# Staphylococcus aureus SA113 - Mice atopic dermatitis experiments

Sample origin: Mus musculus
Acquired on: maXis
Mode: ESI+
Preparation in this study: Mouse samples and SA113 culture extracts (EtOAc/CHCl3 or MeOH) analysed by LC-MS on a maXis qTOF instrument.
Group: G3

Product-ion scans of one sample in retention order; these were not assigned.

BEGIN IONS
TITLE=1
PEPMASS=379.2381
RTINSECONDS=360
97.1049 398
99.0442 478
123.0968 449
157.0975 405
159.0447 587
165.0951 348
166.0941 405
167.0696 290
167.1051 492
173.0975 355
183.0327 377
229.0800 391
235.0827 326
258.1786 333
261.2189 420
263.0882 427
270.1350 304
277.0721 319
279.1910 304
281.1402 355
289.2175 500
293.1941 319
294.2224 254
303.2427 290
317.1989 319
319.2244 297
321.1636 290
333.1955 377
343.1993 377
359.1731 254
360.2265 319
363.1268 319
363.2211 579
363.2632 478
363.3053 261
377.2325 999
END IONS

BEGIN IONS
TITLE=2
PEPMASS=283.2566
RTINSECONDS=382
93.0669 205
95.0850 364
98.1002 347
101.0591 201
109.1005 293
120.0892 222
121.1011 251
127.1454 268
135.0796 334
135.1201 155
153.1311 222
159.1181 188
163.1483 334
167.1451 318
171.1345 222
181.1594 268
185.1468 222
188.1678 247
209.1928 497
210.1921 201
220.2158 159
225.1093 171
237.1174 259
237.1850 238
240.0523 234
247.1620 272
247.2028 251
247.2328 811
248.2453 171
256.2405 150
265.1396 280
265.2571 999
267.2249 272
267.2807 226
281.1387 201
283.2605 397
END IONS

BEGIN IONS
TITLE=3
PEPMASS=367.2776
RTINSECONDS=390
112.0822 43
113.0967 72
135.1156 68
165.1246 57
195.0955 41
208.1389 53
219.1006 64
237.1010 31
240.1657 53
256.2567 36
261.2585 19
306.7175 19
314.1431 19
330.2847 34
331.2939 47
333.2881 33
349.2727 50
351.2081 42
365.1333 102
365.1834 32
365.2636 303
367.2813 999
END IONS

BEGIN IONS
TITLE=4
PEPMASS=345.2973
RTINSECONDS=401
95.0828 392
97.0979 370
101.0949 264
112.0792 196
137.0957 328
137.1307 222
139.1149 241
152.1494 230
157.1245 211
159.1001 317
161.1272 279
165.1303 204
167.1215 196
173.1163 196
175.1457 241
179.1543 234
189.1176 347
195.1596 241
196.1376 256
199.1514 200
207.1706 204
245.1984 222
245.2237 701
251.2390 204
263.2406 909
279.2367 320
281.2438 916
282.2466 622
299.2522 999
300.2614 615
309.2705 354
325.2755 204
326.2736 302
326.2991 249
327.2856 332
329.2652 302
END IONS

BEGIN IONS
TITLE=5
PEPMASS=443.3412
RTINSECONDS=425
109.0676 442
117.0801 557
127.1063 634
137.0607 567
154.1231 423
155.1398 509
159.1211 721
173.0970 702
175.1485 586
187.1196 682
187.1496 404
191.1102 442
197.1281 596
199.1205 740
199.1404 500
201.1218 711
213.1654 432
219.1243 471
225.1613 471
249.2265 586
257.1565 423
267.1203 605
268.9695 509
273.2606 625
285.1999 567
286.1921 461
287.2088 596
288.2004 490
325.2841 413
329.2862 413
381.2651 480
389.3063 394
405.2943 461
409.3314 432
425.2780 654
425.3388 999
END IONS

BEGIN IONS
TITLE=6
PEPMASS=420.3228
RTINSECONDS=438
99.1103 54
106.8898 51
125.0945 32
127.1079 36
169.0487 54
171.0972 63
171.1369 999
172.1424 250
173.1433 35
175.0960 46
179.0399 41
275.2520 41
355.2379 38
358.2742 41
403.3154 60
END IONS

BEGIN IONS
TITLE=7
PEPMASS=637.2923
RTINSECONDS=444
132.0648 107
179.1028 128
196.1031 144
201.1179 138
205.1942 103
227.0496 101
228.0499 120
237.1748 101
239.0385 122
253.2626 112
296.1917 159
311.3001 295
312.3003 223
325.2183 140
337.0280 584
338.0270 132
350.3074 103
364.2109 112
381.3431 136
393.0906 328
394.0995 114
438.3693 109
525.1816 299
526.1774 256
561.3727 105
567.4721 118
581.2410 999
582.2043 155
582.2448 407
582.5137 107
583.2532 277
601.4027 126
618.4073 101
623.4160 126
634.4195 126
635.4583 118
END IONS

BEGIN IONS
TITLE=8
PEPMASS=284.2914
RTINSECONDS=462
111.0433 496
111.1137 984
117.9711 137
121.0933 603
127.1456 496
135.1036 359
141.1715 397
143.1078 305
150.1356 297
151.1521 534
163.1562 564
165.0820 427
167.1350 381
170.1551 442
171.1416 221
177.1607 328
181.1616 198
183.1416 519
185.1516 465
195.1059 465
199.1788 137
213.1806 381
224.1600 145
243.8863 275
247.2406 999
248.2473 359
265.2315 473
266.2559 473
282.2369 427
282.2704 549
END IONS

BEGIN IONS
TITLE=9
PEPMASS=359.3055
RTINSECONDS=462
95.0735 247
97.1066 280
103.0810 310
109.1027 288
123.0964 181
125.1381 184
143.0161 206
151.9869 66
175.0631 225
201.1572 203
249.2621 166
267.2665 999
268.2682 192
285.0818 225
285.2726 354
286.2823 468
314.1633 192
334.2979 129
341.2660 140
341.3087 959
342.3059 343
343.1877 66
END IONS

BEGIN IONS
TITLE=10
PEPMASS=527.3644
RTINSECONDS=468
109.0947 131
122.1004 177
133.0942 196
135.1156 163
151.1099 152
162.0968 139
174.0977 147
175.1341 177
183.0993 199
187.1399 204
188.1491 253
195.1343 139
197.1161 128
201.1631 289
205.1181 136
219.1765 139
236.1769 150
270.2220 163
279.2071 131
327.1327 196
327.1589 147
339.1929 212
345.2333 158
354.2024 193
357.2536 210
389.2522 139
389.3224 163
391.3367 161
407.3196 270
449.3462 639
467.3520 999
468.3492 387
470.3350 150
510.4104 144
523.4091 155
525.2365 131
END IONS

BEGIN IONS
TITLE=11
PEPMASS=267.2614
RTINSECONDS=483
97.0999 793
109.1020 777
140.0837 999
151.1450 634
153.0552 968
177.1295 999
179.1812 825
180.0598 507
223.1037 746
239.2029 492
249.0771 951
253.1391 286
END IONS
